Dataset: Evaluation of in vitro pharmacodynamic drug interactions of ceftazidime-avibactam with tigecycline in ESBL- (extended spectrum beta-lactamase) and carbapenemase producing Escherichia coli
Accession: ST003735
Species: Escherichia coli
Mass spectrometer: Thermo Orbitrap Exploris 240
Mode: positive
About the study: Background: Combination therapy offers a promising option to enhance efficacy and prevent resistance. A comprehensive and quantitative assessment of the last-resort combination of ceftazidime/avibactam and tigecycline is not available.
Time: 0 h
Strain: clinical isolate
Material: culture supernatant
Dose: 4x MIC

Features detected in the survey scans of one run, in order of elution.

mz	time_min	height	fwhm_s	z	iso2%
181.133	1.55	1.3e6	4	-	-
372.249	1.55	1.1e6	4	-	-
343.186	1.55	1.1e6	4	-	-
397.212	1.55	9.5e5	4	-	-
402.238	1.55	9.3e5	4	-	-
362.207	1.55	8.9e5	4	-	-
428.275	1.55	8.5e5	4	-	-
391.186	1.55	8.2e5	5	-	-
147.113	1.55	8.2e5	82	-	-
376.222	1.55	6.9e5	6	-	-
384.249	1.55	6.9e5	4	-	-
393.202	1.55	6.7e5	5	-	-
167.081	1.55	6.6e5	4	-	-
269.186	1.55	6.1e5	5	-	-
426.259	1.55	5.9e5	3	-	-
536.344	1.55	5.3e5	5	-	-
178.068	1.57	5.9e6	5	-	-
275.142	1.57	5.6e6	4	1	-
163.123	1.57	1.5e6	9	-	-
239.139	1.57	1.1e6	12	-	-
148.112	1.57	9.6e5	3	-	-
187.123	1.57	9.2e5	3	-	-
346.179	1.57	7.5e5	7	-	-
319.169	1.57	5.7e5	5	-	-
392.216	1.57	5.6e5	4	-	-
151.123	1.58	6.8e6	4	1	-
373.196	1.60	7.1e5	9	-	-
171.113	1.60	6.5e5	6	-	-
246.242	1.60	6.3e5	5	-	-
86.060	1.60	6.0e5	6	-	-
243.149	1.61	1.8e6	6	1	-
359.181	1.63	6.1e6	5	1	-
603.359	1.63	1.8e6	5	1	-
280.165	1.63	1.6e6	6	1	-
381.163	1.63	1.1e6	5	-	-
397.137	1.63	1.1e6	5	-	-
170.117	1.63	6.2e5	6	-	-
271.165	1.65	4.3e6	5	-	-
515.343	1.65	2.3e6	3	-	-
243.170	1.65	1.9e6	4	-	-
